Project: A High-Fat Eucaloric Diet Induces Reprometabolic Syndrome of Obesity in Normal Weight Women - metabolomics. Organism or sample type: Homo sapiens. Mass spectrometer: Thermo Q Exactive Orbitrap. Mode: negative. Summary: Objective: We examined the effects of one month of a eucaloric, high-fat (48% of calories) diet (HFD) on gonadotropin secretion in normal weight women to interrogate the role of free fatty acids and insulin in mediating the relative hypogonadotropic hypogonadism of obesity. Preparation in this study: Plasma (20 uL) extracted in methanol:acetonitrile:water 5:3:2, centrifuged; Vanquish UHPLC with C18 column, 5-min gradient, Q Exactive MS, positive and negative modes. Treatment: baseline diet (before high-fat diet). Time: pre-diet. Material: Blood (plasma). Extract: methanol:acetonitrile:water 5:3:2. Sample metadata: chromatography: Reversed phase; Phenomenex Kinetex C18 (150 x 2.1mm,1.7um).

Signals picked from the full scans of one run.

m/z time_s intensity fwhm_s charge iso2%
144.953 101 1.5e5 4 - -
268.888 101 7.5e4 3 - -
158.969 101 5.3e4 4 - -
330.891 101 3.4e4 4 - -
298.881 101 2.9e4 2 - -
334.860 101 9.9e4 3 - -
264.914 101 3.4e4 4 - -
184.925 101 3.4e4 3 - -
350.833 101 2.8e4 2 - -
254.912 101 2.5e4 2 - -
374.852 101 2.5e4 3 - -
318.885 102 1.2e5 4 - -
266.872 102 6.3e4 4 - -
183.138 102 5.8e4 2 - -
284.886 102 4.7e4 3 - -
262.904 102 4.5e4 4 - -
340.880 102 3.9e4 3 - -
332.901 102 3.6e4 4 - -
306.865 102 3.0e4 3 - -
314.917 102 2.3e4 3 - -
135.044 102 1.9e4 2 - -
100.963 102 2.4e5 5 - -
250.898 102 2.0e5 4 - -
168.951 102 1.3e5 5 - -
192.957 102 7.1e4 5 - -
216.898 102 6.5e4 3 - -
290.891 102 4.9e4 3 - -
118.929 102 4.0e4 4 - -
246.929 102 4.0e4 4 - -
160.948 102 3.2e4 2 - -
252.896 102 2.9e4 3 - -
300.860 102 2.4e4 2 - -
358.878 102 2.4e4 3 - -
362.863 102 2.1e4 2 - -
320.884 102 2.0e4 2 - -
258.917 102 1.9e4 2 - -
243.075 102 1.8e4 2 - -
199.069 102 1.7e4 3 - -
306.834 102 1.5e4 2 - -
352.873 102 1.3e4 2 - -
145.097 102 3.0e5 13 1 -
234.924 102 2.3e5 5 - -
302.912 102 7.3e4 5 - -
222.903 102 6.5e4 3 - -
232.925 102 6.4e4 11 - -
180.939 102 4.5e4 4 - -
257.066 102 4.0e4 6 - -
248.940 102 4.0e4 10 - -
274.917 102 3.8e4 6 - -
270.935 102 3.7e4 6 - -
294.875 102 3.2e4 2 - -
324.907 102 3.0e4 3 - -
194.936 102 2.9e4 2 - -
268.912 102 2.9e4 4 - -
288.875 102 2.6e4 2 - -
316.886 102 2.5e4 2 - -
179.941 102 2.3e4 3 - -
155.070 102 1.9e4 2 - -
238.846 102 1.6e4 2 - -
256.919 103 1.3e5 6 - -
229.144 103 1.3e5 4 - -
206.929 103 9.2e4 7 - -
210.913 103 8.7e4 7 - -
222.872 103 5.5e4 9 - -
278.901 103 3.5e4 6 - -
220.887 103 3.2e4 4 - -
88.987 103 3.1e4 7 - -
156.040 103 3.0e4 5 - -
131.045 103 2.9e4 7 - -
130.086 103 2.9e4 2 - -
116.079 103 2.4e4 7 - -
83.026 103 1.7e4 2 - -
159.102 103 2.8e5 2 - -
111.019 103 2.2e5 10 - -
76.987 103 1.5e5 12 - -
200.923 103 1.3e5 6 - -
129.029 103 1.1e5 15 - -
100.003 103 1.0e5 10 - -
72.992 103 9.7e4 22 - -
150.946 103 8.2e4 6 - -
116.958 103 6.4e4 5 - -
166.936 103 4.9e4 5 - -
117.029 103 3.7e4 7 - -
112.003 103 3.5e4 6 - -
97.003 103 3.0e4 10 - -
104.952 103 2.9e4 10 - -
214.939 103 2.8e4 5 - -
114.030 103 2.5e4 7 - -
93.027 103 2.3e4 4 - -
99.027 103 2.2e4 8 - -
118.013 103 1.6e4 3 - -
255.233 103 1.6e4 4 - -
171.102 104 3.5e5 4 1 -
149.060 104 2.8e5 2 - -
232.059 104 1.4e5 2 - -
134.046 104 9.9e4 3 - -
246.075 104 9.3e4 2 - -
101.034 104 9.2e4 17 - -
182.056 104 4.6e4 7 - -
117.066 104 4.4e4 7 - -
94.003 104 3.3e4 4 - -
207.942 104 2.9e4 5 - -
213.113 104 2.7e4 3 - -
272.901 104 2.5e4 2 - -
83.032 104 1.9e4 3 - -
214.145 104 2.2e5 2 - -
187.097 104 3.7e4 3 - -
234.976 104 3.4e4 6 - -
221.958 104 3.1e4 7 - -
245.067 104 2.2e5 1 - -
178.066 104 1.1e5 1 - -
127.112 104 9.2e4 3 - -
245.139 104 7.6e4 1 - -
315.182 104 6.5e4 1 - -
96.959 104 4.3e4 2 - -
194.057 104 4.0e4 4 - -
180.077 104 3.7e4 5 - -
347.003 104 3.4e4 5 - -
191.019 104 3.3e4 9 - -
215.129 104 3.0e4 2 - -
162.030 104 3.0e4 4 - -
195.052 104 2.6e4 2 - -
76.003 104 2.3e4 9 - -
225.064 105 3.1e5 2 - -
107.024 105 3.0e5 7 - -
299.071 105 1.9e5 2 - -
287.044 105 1.9e5 2 - -
140.045 105 1.8e5 6 - -
243.160 105 1.7e5 3 - -
152.046 105 1.3e5 7 - -
241.038 105 1.2e5 2 - -
98.035 105 1.0e5 7 - -
541.266 105 9.1e4 1 - -
185.074 105 9.0e4 2 - -
293.052 105 8.6e4 2 - -
126.030 105 8.5e4 10 - -
227.129 105 6.9e4 4 - -
141.029 105 6.9e4 11 - -
309.026 105 6.7e4 2 - -
94.028 105 6.2e4 6 - -
116.049 105 6.1e4 2 - -
164.071 105 4.9e4 3 - -
339.058 105 4.8e4 1 - -
84.019 105 4.7e4 7 - -
96.019 105 4.4e4 18 - -
168.041 105 4.3e4 5 - -
79.029 105 4.3e4 7 - -
256.156 105 4.2e4 1 - -
235.974 105 3.8e4 8 - -
149.035 105 3.8e4 5 - -
153.030 105 3.6e4 5 - -
170.056 105 3.5e4 15 - -
69.016 105 3.4e4 5 - -
265.057 105 3.4e4 1 - -
219.077 105 3.4e4 2 - -
160.938 105 3.2e4 4 - -
125.034 105 3.1e5 10 - -
385.170 105 2.6e5 2 - -
121.039 105 2.1e5 6 - -
228.160 105 2.0e5 2 - -
241.145 105 1.6e5 5 - -
119.024 105 1.3e5 5 - -
311.666 105 1.3e5 2 - -
154.061 105 1.1e5 9 - -
166.061 105 1.1e5 7 - -
159.113 105 1.1e5 7 - -
138.030 105 9.4e4 6 - -
525.271 105 9.1e4 1 - -
150.030 105 8.7e4 6 - -
183.102 105 8.2e4 3 - -
146.035 105 8.1e4 9 - -
161.046 105 7.9e4 6 - -
247.137 105 6.9e4 2 - -
137.046 105 6.0e4 7 - -
120.019 105 5.9e4 8 - -
169.061 105 5.7e4 7 - -
191.057 105 5.5e4 5 - -
113.071 105 5.5e4 6 - -
174.107 105 4.4e4 6 - -
176.046 105 3.7e4 5 - -
147.055 105 3.5e4 1 - -
188.057 105 3.1e4 1 - -
126.066 105 2.8e4 2 - -
156.077 105 2.7e4 2 - -
181.072 105 2.6e4 3 - -
177.967 105 2.5e4 7 - -
197.903 105 2.4e4 2 - -
149.936 105 2.2e4 3 - -
130.050 105 2.1e4 6 - -
263.628 105 2.5e5 2 - -
204.081 105 1.6e5 1 - -
179.071 105 1.1e5 2 - -
331.177 105 7.8e4 1 - -
116.923 105 6.1e4 4 - -
235.064 105 5.6e4 2 - -
66.008 105 3.6e4 6 - -
195.085 105 3.1e4 5 - -
142.061 105 3.0e4 3 - -
190.062 105 2.7e4 3 - -
383.154 106 3.3e5 1 - -
